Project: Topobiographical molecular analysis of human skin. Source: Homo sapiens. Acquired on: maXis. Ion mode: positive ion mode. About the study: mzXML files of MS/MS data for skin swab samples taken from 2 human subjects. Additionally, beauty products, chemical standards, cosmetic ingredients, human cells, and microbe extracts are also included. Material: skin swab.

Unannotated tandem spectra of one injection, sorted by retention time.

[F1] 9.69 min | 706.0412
115.111(242)
117.090(341)
131.067(178)
173.152(999)
174.154(210)
175.135(199)
231.192(583)
232.202(199)
233.175(537)
249.201(188)
289.238(195)
291.216(192)
309.280(224)
349.255(174)

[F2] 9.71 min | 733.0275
115.113(36)
117.089(29)
173.152(60)
233.175(24)
725.010(18)
725.513(24)
725.553(19)
728.047(18)
728.513(40)
729.011(196)
729.514(172)
730.011(100)
730.511(47)
733.017(999)

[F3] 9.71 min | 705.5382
115.110(350)
117.090(190)
173.153(999)
175.133(190)
231.195(504)
233.175(197)
234.181(103)
249.200(101)
289.237(217)
291.215(175)
347.281(118)
349.258(155)
407.302(160)
581.422(106)

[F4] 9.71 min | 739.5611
115.112(38)
173.154(101)
175.128(33)
714.034(55)
714.539(33)
735.494(169)
735.996(325)
736.496(325)
736.567(890)
736.927(41)
736.997(203)
737.069(999)
737.506(47)
737.571(421)

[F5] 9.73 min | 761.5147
307.265(88)
328.752(59)
365.036(62)
591.454(59)
714.528(62)
727.505(999)
728.007(413)
728.507(689)
729.005(163)
729.073(59)
757.482(62)
757.994(95)
758.572(67)
759.070(80)

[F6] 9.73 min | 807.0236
115.112(96)
173.155(118)
722.550(263)
723.057(117)
723.552(113)
725.031(453)
725.532(361)
726.033(146)
727.506(999)
728.008(888)
728.510(316)
729.018(270)
801.093(120)
804.070(113)

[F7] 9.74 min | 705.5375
115.112(243)
117.090(310)
173.153(999)
174.156(75)
175.132(190)
231.196(490)
233.176(226)
289.239(200)
291.216(127)
347.279(109)
349.256(76)
407.299(76)
581.424(75)
703.188(89)

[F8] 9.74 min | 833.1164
115.111(359)
117.091(213)
173.153(999)
174.156(112)
175.133(264)
231.195(381)
233.174(300)
269.716(181)
289.235(168)
298.738(140)
327.759(119)
830.122(634)
830.623(802)
831.124(407)

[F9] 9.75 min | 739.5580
115.110(24)
117.092(46)
173.154(89)
231.193(25)
714.043(26)
734.555(23)
735.498(87)
735.995(189)
736.497(208)
736.567(675)
736.998(118)
737.069(999)
737.570(416)
738.002(28)

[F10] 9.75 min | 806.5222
115.111(75)
173.153(79)
722.551(102)
723.053(132)
723.547(84)
725.027(318)
725.532(262)
726.029(171)
727.508(999)
728.008(522)
728.508(318)
729.012(94)
804.072(91)
804.584(175)

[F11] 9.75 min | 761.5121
157.118(97)
254.218(104)
319.688(93)
454.971(93)
726.321(108)
727.504(999)
728.007(888)
728.512(453)
729.017(271)
729.515(104)
757.980(145)
758.555(111)
759.564(193)
761.501(301)

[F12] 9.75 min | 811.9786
117.091(62)
173.152(83)
174.155(47)
726.542(63)
727.508(848)
728.010(999)
728.511(356)
729.009(196)
729.520(57)
730.012(79)
735.491(73)
801.095(50)
809.616(315)
810.118(344)

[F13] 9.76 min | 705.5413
115.112(614)
117.091(278)
173.154(999)
174.158(152)
175.133(225)
231.196(601)
233.175(364)
289.237(216)
291.217(244)
347.276(205)
349.258(201)
365.135(163)
639.472(141)
703.179(210)

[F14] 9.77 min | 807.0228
173.152(94)
175.133(85)
722.543(137)
723.052(200)
723.559(106)
725.029(579)
725.530(277)
726.031(145)
727.506(999)
728.011(834)
728.510(351)
729.001(136)
804.082(115)
804.570(122)

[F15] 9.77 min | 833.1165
115.111(347)
117.090(279)
173.154(727)
175.131(143)
231.194(327)
233.174(188)
269.719(165)
270.224(110)
289.238(231)
385.800(124)
405.325(95)
830.121(950)
830.621(999)
831.125(537)

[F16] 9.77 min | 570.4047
117.091(132)
173.154(145)
214.154(132)
272.196(101)
561.748(140)
562.731(151)
563.061(115)
563.399(145)
566.748(125)
567.084(252)
567.428(138)
567.755(134)
568.404(999)
568.740(900)

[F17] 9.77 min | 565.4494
117.089(245)
173.153(419)
214.154(317)
233.173(481)
243.178(356)
269.720(279)
272.196(338)
301.215(241)
559.424(257)
561.078(596)
561.411(999)
561.747(277)
562.730(468)
563.068(245)

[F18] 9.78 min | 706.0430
115.111(147)
117.091(490)
173.152(999)
174.159(136)
175.133(354)
231.196(722)
232.195(214)
233.172(380)
234.178(159)
289.235(173)
291.217(254)
465.346(236)
658.479(155)
697.512(140)

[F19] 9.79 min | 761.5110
203.135(73)
468.243(73)
612.975(83)
648.158(77)
727.507(999)
728.008(939)
728.505(496)
729.002(283)
741.976(77)
742.987(83)
757.568(83)
758.563(166)
758.996(120)
759.694(73)

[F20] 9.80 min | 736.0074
115.113(47)
117.090(69)
159.136(41)
173.154(73)
174.157(39)
175.131(37)
272.133(35)
283.268(39)
725.499(33)
728.545(36)
732.139(37)
733.018(948)
733.520(999)
734.022(624)

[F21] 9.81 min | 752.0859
107.966(999)
115.111(536)
158.961(609)
173.155(852)
175.131(609)
255.245(536)
256.243(536)
269.722(609)
278.069(731)
327.754(658)
714.529(658)
721.679(560)
743.543(779)
750.068(682)

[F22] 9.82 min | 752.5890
117.092(507)
141.115(400)
163.075(369)
173.154(999)
174.154(384)
228.181(431)
233.173(522)
269.719(354)
443.305(446)
493.329(369)
743.571(400)
744.059(646)
750.545(415)
750.858(384)

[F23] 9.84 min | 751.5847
115.111(39)
117.091(41)
173.150(86)
175.133(47)
226.955(42)
243.943(46)
289.234(33)
387.263(35)
743.060(56)
743.562(65)
748.016(38)
749.550(60)
750.064(48)
751.573(999)

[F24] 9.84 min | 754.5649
115.113(89)
117.091(121)
173.152(138)
291.217(81)
365.135(67)
397.269(65)
503.352(69)
743.567(129)
744.069(67)
751.571(993)
752.074(999)
752.576(566)
752.769(63)
754.555(524)

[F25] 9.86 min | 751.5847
117.092(52)
173.154(102)
175.132(36)
231.196(59)
233.177(34)
241.210(43)
737.505(39)
743.050(39)
743.557(42)
744.062(79)
744.561(36)
746.046(34)
750.070(46)
751.574(999)

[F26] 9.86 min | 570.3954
173.152(231)
214.154(209)
243.175(174)
561.411(256)
561.747(282)
562.730(209)
563.062(327)
563.400(311)
567.085(463)
567.419(212)
567.756(205)
568.406(999)
568.741(848)
570.392(463)

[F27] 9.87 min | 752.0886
115.112(482)
116.117(266)
117.090(546)
173.153(999)
174.155(323)
175.132(302)
231.192(331)
243.937(266)
743.056(446)
743.567(259)
744.051(273)
744.564(252)
746.535(223)
750.490(345)

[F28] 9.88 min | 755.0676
115.113(134)
117.088(82)
173.153(175)
231.194(158)
261.707(87)
298.732(120)
743.058(96)
743.566(85)
744.049(109)
751.572(999)
752.078(911)
752.578(704)
753.007(104)
753.073(317)

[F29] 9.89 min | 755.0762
115.112(154)
173.157(135)
231.193(107)
233.174(170)
319.247(85)
327.779(79)
456.847(75)
651.208(79)
689.628(94)
751.573(810)
752.075(955)
752.402(75)
752.573(999)
753.076(170)

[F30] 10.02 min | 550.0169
115.959(187)
166.938(139)
257.252(142)
508.982(298)
517.983(215)
526.993(999)
527.490(375)
527.995(177)
529.514(170)
533.998(132)
538.498(687)
539.503(267)
539.998(156)
540.499(114)
